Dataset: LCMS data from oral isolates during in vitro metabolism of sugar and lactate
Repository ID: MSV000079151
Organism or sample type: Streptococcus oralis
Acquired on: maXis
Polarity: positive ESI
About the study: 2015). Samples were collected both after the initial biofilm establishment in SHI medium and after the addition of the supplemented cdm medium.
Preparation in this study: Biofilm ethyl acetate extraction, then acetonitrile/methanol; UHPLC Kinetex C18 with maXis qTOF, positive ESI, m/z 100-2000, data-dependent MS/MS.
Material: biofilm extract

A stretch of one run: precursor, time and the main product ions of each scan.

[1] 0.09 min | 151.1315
mz | 105.0714 | 106.0713 | 120.0807 | 132.0820 | 134.0962 | 135.1039 | 136.1073 | 151.1312
int | 47 | 44 | 189 | 50 | 417 | 999 | 166 | 326

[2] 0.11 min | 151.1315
mz | 120.0802 | 132.0031 | 134.0952 | 135.1037 | 136.1071 | 151.1303
int | 90 | 69 | 378 | 999 | 184 | 170

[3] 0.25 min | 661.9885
mz | 229.9210 | 248.9737 | 347.1658 | 352.0218 | 363.9125 | 395.0805 | 395.9750 | 505.7646 | 509.4638 | 518.0027 | 533.0580 | 540.0090 | 541.9722 | 573.8210 | 584.9731 | 593.4415 | 602.0244 | 603.0356 | 607.9229 | 619.2662 | 622.0030 | 622.0378 | 624.0347 | 632.3548 | 633.0156 | 634.0124 | 641.0041 | 641.4903 | 642.0051 | 651.0175 | 656.5029 | 659.9086 | 659.9832 | 661.9837
int | 89 | 95 | 77 | 81 | 148 | 87 | 53 | 69 | 57 | 85 | 95 | 93 | 99 | 124 | 79 | 83 | 61 | 61 | 99 | 122 | 130 | 83 | 105 | 93 | 107 | 124 | 257 | 152 | 103 | 172 | 47 | 51 | 999 | 209

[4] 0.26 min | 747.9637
mz | 128.0686 | 129.0688 | 165.0044 | 285.9719 | 310.2573 | 311.1659 | 341.9791 | 416.8238 | 440.8945 | 447.8924 | 449.2623 | 451.0103 | 456.8107 | 471.2016 | 473.8232 | 537.9904 | 539.9932 | 554.8539 | 562.0118 | 564.9976 | 567.8632 | 595.9846 | 622.0427 | 623.0259 | 627.8338 | 644.0032 | 664.1023 | 685.9998 | 690.9816 | 700.8833 | 701.0888 | 705.9833 | 706.8655 | 707.9877 | 725.9940 | 728.9946
int | 999 | 116 | 112 | 83 | 121 | 104 | 174 | 78 | 59 | 59 | 76 | 68 | 95 | 91 | 74 | 125 | 93 | 61 | 72 | 74 | 108 | 95 | 68 | 68 | 70 | 83 | 93 | 74 | 72 | 91 | 74 | 146 | 116 | 80 | 83 | 66

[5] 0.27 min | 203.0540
mz | 92.9496 | 98.9781 | 107.0924 | 110.9280 | 110.9730 | 111.0224 | 112.9557 | 112.9896 | 115.9857 | 123.0031 | 125.0155 | 127.0396 | 129.0235 | 131.0013 | 137.0181 | 137.9765 | 137.9952 | 138.0279 | 138.9718 | 143.1150 | 143.9184 | 145.0476 | 154.9495 | 156.0331 | 156.9676 | 156.9872 | 160.9799 | 162.0776 | 173.0638 | 173.9814 | 174.9779 | 188.1396 | 191.0261 | 200.9682 | 201.0698 | 203.0511
int | 72 | 142 | 74 | 97 | 83 | 113 | 72 | 83 | 103 | 87 | 89 | 80 | 115 | 81 | 132 | 98 | 93 | 87 | 81 | 78 | 75 | 110 | 90 | 202 | 78 | 92 | 101 | 89 | 74 | 75 | 149 | 72 | 78 | 126 | 103 | 999

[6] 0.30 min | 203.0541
mz | 96.0156 | 108.9685 | 112.0311 | 112.9938 | 114.0221 | 115.9577 | 117.0157 | 118.0848 | 118.9623 | 124.0493 | 126.9476 | 129.0664 | 130.0132 | 131.0085 | 140.9352 | 142.9872 | 143.9231 | 147.0298 | 148.1075 | 149.0074 | 156.0362 | 158.0175 | 158.9828 | 159.0639 | 159.0840 | 163.0011 | 165.0248 | 165.1092 | 166.9735 | 172.9957 | 176.9655 | 186.1493 | 187.9812 | 191.0332 | 200.9991 | 203.0510
int | 113 | 109 | 115 | 124 | 93 | 91 | 95 | 128 | 93 | 109 | 126 | 95 | 117 | 100 | 100 | 91 | 111 | 148 | 95 | 155 | 295 | 129 | 93 | 97 | 124 | 93 | 108 | 106 | 97 | 128 | 120 | 95 | 126 | 111 | 106 | 999

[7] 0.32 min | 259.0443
mz | 92.0003 | 113.9392 | 123.9961 | 128.9828 | 131.0045 | 135.1136 | 145.0139 | 155.0188 | 161.0303 | 165.9900 | 167.0661 | 168.9673 | 169.0009 | 169.0346 | 171.0383 | 172.0337 | 172.9747 | 173.0158 | 174.9960 | 175.0224 | 184.9863 | 186.0461 | 186.9702 | 189.0031 | 204.0323 | 205.0627 | 208.9713 | 213.0387 | 215.0098 | 216.0324 | 221.0337 | 229.0363 | 237.0365 | 240.9808 | 243.0448 | 257.0375
int | 679 | 660 | 537 | 509 | 509 | 537 | 641 | 575 | 622 | 490 | 603 | 462 | 660 | 679 | 716 | 650 | 584 | 603 | 481 | 660 | 518 | 584 | 613 | 490 | 679 | 603 | 509 | 575 | 631 | 660 | 462 | 594 | 471 | 509 | 999 | 518

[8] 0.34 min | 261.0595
mz | 110.9720 | 120.0479 | 121.0158 | 136.9962 | 137.9974 | 141.0652 | 143.0315 | 147.0099 | 152.0325 | 157.9939 | 161.9862 | 162.0167 | 163.0138 | 164.0266 | 171.0250 | 174.9881 | 175.0276 | 178.0314 | 184.9862 | 188.0084 | 189.1317 | 192.0081 | 192.9745 | 200.9257 | 201.0414 | 205.0313 | 212.9806 | 219.0188 | 228.0266 | 229.0300 | 241.0314 | 243.0331 | 245.0231 | 250.9778 | 259.0396 | 261.0569
int | 90 | 90 | 83 | 99 | 112 | 78 | 207 | 88 | 107 | 102 | 98 | 94 | 85 | 99 | 94 | 107 | 102 | 90 | 102 | 78 | 114 | 85 | 110 | 93 | 85 | 99 | 101 | 83 | 82 | 373 | 168 | 80 | 101 | 120 | 272 | 999

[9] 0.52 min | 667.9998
mz | 199.9987 | 313.9347 | 344.9406 | 371.9362 | 385.2254 | 415.2647 | 431.9265 | 444.8898 | 467.9625 | 481.0108 | 485.7626 | 489.9297 | 494.1545 | 497.9843 | 510.8434 | 511.3878 | 512.9642 | 540.0323 | 545.9497 | 555.5428 | 558.0082 | 578.8181 | 590.8791 | 595.7121 | 602.0239 | 605.4861 | 605.7300 | 607.1817 | 611.0030 | 622.0258 | 623.0331 | 623.1298 | 624.0392 | 625.8154 | 640.9562 | 641.0016
int | 116 | 153 | 96 | 87 | 116 | 59 | 129 | 118 | 133 | 100 | 100 | 109 | 87 | 92 | 100 | 96 | 68 | 85 | 63 | 87 | 63 | 50 | 68 | 87 | 129 | 113 | 55 | 135 | 52 | 999 | 227 | 57 | 68 | 118 | 65 | 111

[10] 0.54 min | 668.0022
mz | 149.0099 | 355.0753 | 426.8996 | 430.0056 | 462.8535 | 475.9829 | 491.2127 | 493.3809 | 512.9554 | 558.4035 | 563.1162 | 563.5414 | 569.5146 | 608.8309 | 613.9733 | 622.0264 | 622.1494 | 622.9116 | 623.0182 | 640.9969
int | 155 | 160 | 79 | 67 | 124 | 67 | 108 | 120 | 67 | 60 | 131 | 146 | 100 | 67 | 74 | 999 | 55 | 67 | 232 | 208

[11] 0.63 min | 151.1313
mz | 94.0658 | 106.0650 | 118.0610 | 119.0708 | 120.0798 | 122.0140 | 122.0952 | 131.0500 | 132.0006 | 134.0959 | 135.1042 | 135.1452 | 136.1071 | 148.0033 | 151.1314
int | 43 | 64 | 41 | 59 | 155 | 44 | 53 | 58 | 74 | 444 | 999 | 52 | 243 | 40 | 266

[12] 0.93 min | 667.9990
mz | 269.9965 | 280.9058 | 285.9482 | 293.0046 | 313.1982 | 316.9569 | 320.8664 | 323.2307 | 351.9507 | 352.9446 | 353.9361 | 370.0389 | 374.8899 | 379.8152 | 391.9812 | 456.8361 | 457.9980 | 475.9847 | 496.1120 | 534.9479 | 540.0062 | 549.0652 | 553.2048 | 558.0287 | 563.2059 | 588.5209 | 602.0242 | 608.8112 | 622.0263 | 622.1865 | 623.0251 | 623.1151 | 624.0494 | 624.1190 | 626.4579 | 639.9492
int | 134 | 87 | 124 | 91 | 98 | 89 | 75 | 101 | 122 | 108 | 84 | 152 | 75 | 94 | 108 | 160 | 122 | 101 | 84 | 77 | 82 | 155 | 150 | 68 | 68 | 87 | 96 | 110 | 999 | 80 | 225 | 120 | 94 | 84 | 108 | 94

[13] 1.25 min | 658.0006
mz | 198.9223 | 305.0283 | 336.9520 | 369.8208 | 416.9782 | 466.9387 | 469.3328 | 469.5398 | 473.7755 | 474.9588 | 487.8663 | 521.4372 | 531.1711 | 542.0186 | 574.7844 | 579.1776 | 605.1780 | 617.4054 | 622.0328 | 640.9804 | 641.4758 | 650.0175 | 650.3118 | 652.6586
int | 463 | 400 | 390 | 390 | 463 | 363 | 427 | 309 | 281 | 363 | 254 | 645 | 345 | 227 | 400 | 681 | 272 | 309 | 281 | 999 | 618 | 309 | 218 | 227

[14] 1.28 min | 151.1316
mz | 88.0102 | 90.9041 | 94.0716 | 107.0491 | 110.0087 | 110.9720 | 111.0119 | 119.9695 | 120.0807 | 121.0750 | 122.0141 | 122.0932 | 123.0892 | 128.9625 | 132.0078 | 134.0958 | 134.9588 | 135.1051 | 135.1296 | 136.0174 | 136.1090 | 136.1498 | 137.1177 | 138.0910 | 142.9507 | 151.1314
int | 78 | 47 | 74 | 69 | 94 | 59 | 69 | 47 | 66 | 57 | 80 | 65 | 82 | 65 | 69 | 442 | 40 | 999 | 86 | 42 | 159 | 49 | 61 | 70 | 71 | 438

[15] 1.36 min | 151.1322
mz | 94.0562 | 106.0651 | 118.0654 | 119.0731 | 120.0812 | 131.1071 | 132.0025 | 134.0949 | 135.1036 | 136.1067 | 149.1175 | 151.1309
int | 55 | 64 | 77 | 53 | 109 | 59 | 125 | 308 | 999 | 70 | 50 | 324

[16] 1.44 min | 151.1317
mz | 106.0643 | 110.0097 | 118.0654 | 119.0731 | 120.0774 | 122.0954 | 131.9287 | 132.0018 | 134.0963 | 135.1039 | 135.1392 | 136.1062 | 137.0243 | 137.1688 | 149.1217 | 151.1296
int | 62 | 46 | 66 | 66 | 53 | 66 | 44 | 73 | 344 | 999 | 55 | 106 | 60 | 51 | 80 | 176

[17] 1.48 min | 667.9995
mz | 206.9680 | 215.0215 | 241.8065 | 247.0148 | 249.9952 | 289.9500 | 290.9574 | 311.9351 | 326.9373 | 351.9731 | 366.0301 | 392.9550 | 393.9617 | 415.8044 | 432.9117 | 467.1106 | 475.9828 | 477.9822 | 479.0020 | 499.9004 | 514.9451 | 540.0145 | 558.0188 | 562.3749 | 582.0164 | 602.0262 | 603.0500 | 606.0987 | 621.7993 | 622.0275 | 623.0336 | 623.9997 | 632.0193 | 637.9621 | 639.8183 | 661.3969
int | 134 | 94 | 61 | 166 | 127 | 87 | 54 | 110 | 82 | 127 | 134 | 84 | 89 | 131 | 89 | 108 | 77 | 87 | 87 | 89 | 56 | 122 | 89 | 106 | 101 | 122 | 89 | 61 | 110 | 999 | 378 | 82 | 84 | 87 | 66 | 75

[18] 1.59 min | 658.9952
mz | 320.2357 | 387.9138 | 417.3683 | 437.8075 | 489.7758 | 510.8661 | 510.9561 | 521.9099 | 537.9626 | 538.0180 | 566.0054 | 588.7335 | 602.0106 | 622.0250 | 641.0090 | 641.4908 | 641.6067 | 649.9866 | 651.0325 | 651.5201
int | 976 | 388 | 740 | 681 | 341 | 529 | 482 | 388 | 400 | 341 | 423 | 458 | 552 | 517 | 999 | 787 | 611 | 811 | 364 | 752

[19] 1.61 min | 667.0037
mz | 229.9118 | 245.9400 | 292.0036 | 309.9558 | 331.1756 | 340.2295 | 355.9270 | 370.0390 | 393.9699 | 413.9641 | 478.9732 | 536.9752 | 540.0167 | 558.0056 | 559.0056 | 561.0731 | 562.0117 | 568.0385 | 581.7427 | 586.8903 | 602.0096 | 602.8742 | 611.8842 | 621.1990 | 622.0247 | 623.0329 | 624.0594 | 641.0120 | 649.8297
int | 77 | 83 | 101 | 97 | 72 | 56 | 70 | 118 | 106 | 60 | 85 | 89 | 112 | 60 | 118 | 110 | 45 | 79 | 85 | 106 | 66 | 75 | 74 | 50 | 999 | 197 | 81 | 91 | 81

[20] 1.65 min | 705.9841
mz | 375.0632 | 389.9231 | 392.0323 | 424.8049 | 432.9612 | 438.0073 | 457.9724 | 463.8687 | 492.9254 | 505.8762 | 522.9968 | 539.9949 | 540.9855 | 557.9565 | 560.7147 | 563.0121 | 582.0018 | 591.9724 | 597.9633 | 602.0233 | 603.0173 | 603.9739 | 617.9739 | 622.0284 | 638.9777 | 641.6619 | 644.0084 | 644.0950 | 644.9531 | 645.0062 | 646.0124 | 648.2982 | 648.7543 | 648.7999 | 697.9933 | 705.9777
int | 118 | 88 | 97 | 88 | 111 | 99 | 95 | 143 | 116 | 153 | 90 | 90 | 74 | 79 | 81 | 67 | 83 | 67 | 92 | 347 | 118 | 81 | 130 | 134 | 97 | 67 | 999 | 88 | 111 | 123 | 113 | 95 | 79 | 92 | 97 | 308

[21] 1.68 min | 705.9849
mz | 309.9488 | 433.0815 | 435.9854 | 437.8408 | 454.0033 | 478.0040 | 495.8993 | 501.9494 | 511.9237 | 515.0173 | 516.5450 | 517.9753 | 529.3928 | 535.9611 | 538.0087 | 542.4123 | 552.6245 | 562.0116 | 573.9543 | 582.0204 | 583.0010 | 598.2068 | 602.0191 | 603.0482 | 603.0989 | 616.8713 | 617.9543 | 622.0142 | 644.0042 | 645.0064 | 646.0099 | 664.2252 | 665.8777 | 666.9824 | 702.8708 | 705.9774
int | 103 | 84 | 68 | 162 | 130 | 112 | 55 | 75 | 91 | 103 | 96 | 87 | 125 | 105 | 100 | 82 | 98 | 73 | 75 | 103 | 91 | 130 | 148 | 121 | 84 | 87 | 153 | 187 | 999 | 182 | 71 | 89 | 110 | 150 | 112 | 534

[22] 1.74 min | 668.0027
mz | 250.1841 | 289.9467 | 290.0046 | 352.9558 | 371.9671 | 375.2059 | 393.9635 | 397.8185 | 411.9742 | 412.7219 | 414.9648 | 417.9621 | 456.9892 | 475.9828 | 523.1426 | 537.8010 | 540.0150 | 540.2961 | 541.0875 | 541.9489 | 554.7084 | 555.2991 | 558.0005 | 561.7757 | 578.4210 | 583.1404 | 595.6686 | 602.8741 | 617.9642 | 622.0250 | 623.0234 | 623.2413 | 623.7313 | 625.8355 | 632.0743
int | 171 | 87 | 118 | 76 | 93 | 95 | 109 | 76 | 60 | 68 | 155 | 97 | 80 | 58 | 72 | 58 | 95 | 68 | 52 | 91 | 76 | 107 | 124 | 78 | 85 | 89 | 105 | 120 | 64 | 999 | 210 | 74 | 120 | 60 | 56

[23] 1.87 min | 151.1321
mz | 96.0839 | 104.0080 | 110.9741 | 111.0831 | 117.0555 | 120.0806 | 120.8408 | 121.0837 | 122.0932 | 133.0099 | 134.0988 | 135.1020 | 136.1033 | 138.0886 | 151.1338
int | 184 | 251 | 194 | 221 | 157 | 164 | 100 | 147 | 247 | 114 | 625 | 999 | 468 | 190 | 685

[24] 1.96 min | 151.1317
mz | 88.0110 | 95.0683 | 100.9548 | 106.0630 | 107.0758 | 113.9647 | 113.9860 | 115.0594 | 122.0976 | 124.0183 | 130.9704 | 132.0018 | 133.0948 | 134.0945 | 135.1043 | 136.1030 | 137.1151 | 140.0106 | 148.1147 | 149.0244 | 151.1315
int | 81 | 66 | 54 | 120 | 87 | 149 | 124 | 124 | 93 | 128 | 97 | 97 | 89 | 412 | 999 | 77 | 95 | 97 | 110 | 126 | 334

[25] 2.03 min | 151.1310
mz | 104.0131 | 104.0557 | 107.0738 | 111.0433 | 119.0730 | 120.0752 | 122.0953 | 124.0160 | 128.0187 | 132.0068 | 134.0101 | 134.0980 | 134.9749 | 135.1035 | 136.1069 | 149.0559 | 149.1361 | 151.1291
int | 118 | 64 | 140 | 103 | 150 | 190 | 130 | 160 | 106 | 226 | 84 | 854 | 103 | 999 | 194 | 170 | 111 | 637

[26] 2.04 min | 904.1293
mz | 197.1214 | 255.0615 | 257.0646 | 276.9570 | 281.1058 | 283.1019 | 284.1027 | 298.0439 | 331.7226 | 390.7723 | 415.0336 | 449.8189 | 464.7649 | 501.8555 | 558.1445 | 565.9957 | 569.9371 | 582.0113 | 591.1742 | 622.0319 | 644.0132 | 644.0940 | 645.0101 | 646.0331 | 657.1043 | 660.9463 | 685.0145 | 705.9604 | 722.9936 | 754.8122 | 767.9311 | 774.4858 | 780.7292 | 837.6672 | 855.9561 | 867.8167
int | 100 | 67 | 58 | 91 | 43 | 270 | 89 | 102 | 44 | 44 | 51 | 63 | 67 | 100 | 66 | 61 | 46 | 105 | 114 | 95 | 999 | 86 | 115 | 76 | 48 | 53 | 54 | 51 | 71 | 58 | 48 | 46 | 84 | 61 | 76 | 64

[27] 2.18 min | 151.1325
mz | 104.0599 | 108.0460 | 110.0079 | 111.0098 | 120.0785 | 122.0902 | 128.0218 | 128.9670 | 128.9874 | 132.0032 | 133.8559 | 133.9526 | 134.0033 | 134.0943 | 135.0096 | 135.1035 | 136.1029 | 138.1238 | 141.0511 | 151.1338
int | 88 | 102 | 118 | 132 | 90 | 122 | 106 | 110 | 56 | 215 | 96 | 94 | 114 | 446 | 128 | 999 | 253 | 118 | 84 | 313

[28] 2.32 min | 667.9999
mz | 182.9322 | 321.1837 | 369.0213 | 370.3989 | 391.9930 | 427.9899 | 444.9529 | 455.9911 | 462.8663 | 476.7647 | 477.9866 | 496.7417 | 517.0698 | 529.0174 | 539.9904 | 541.0181 | 558.9114 | 561.9927 | 582.8184 | 602.0388 | 614.9254 | 620.4750 | 622.0291 | 623.0226 | 623.0903 | 624.0345 | 650.0173
int | 97 | 62 | 94 | 56 | 72 | 59 | 56 | 136 | 61 | 53 | 48 | 47 | 69 | 64 | 55 | 41 | 47 | 90 | 69 | 87 | 78 | 69 | 999 | 114 | 89 | 103 | 67

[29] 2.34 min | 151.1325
mz | 90.9743 | 93.0705 | 95.0703 | 104.0558 | 108.0729 | 117.0620 | 118.0654 | 120.0807 | 121.0860 | 122.0251 | 132.0014 | 134.0975 | 135.1043 | 136.1063 | 136.9241 | 149.1192 | 151.1301
int | 104 | 95 | 84 | 98 | 96 | 76 | 103 | 57 | 82 | 111 | 120 | 284 | 999 | 248 | 46 | 69 | 240

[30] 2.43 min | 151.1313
mz | 91.0559 | 106.0650 | 107.0777 | 108.0915 | 110.0055 | 110.0744 | 120.0893 | 122.0206 | 122.0998 | 132.0031 | 132.9594 | 134.0964 | 135.1030 | 136.1093 | 149.1143 | 151.1279
int | 165 | 85 | 137 | 119 | 137 | 134 | 117 | 104 | 119 | 106 | 89 | 345 | 999 | 206 | 137 | 260
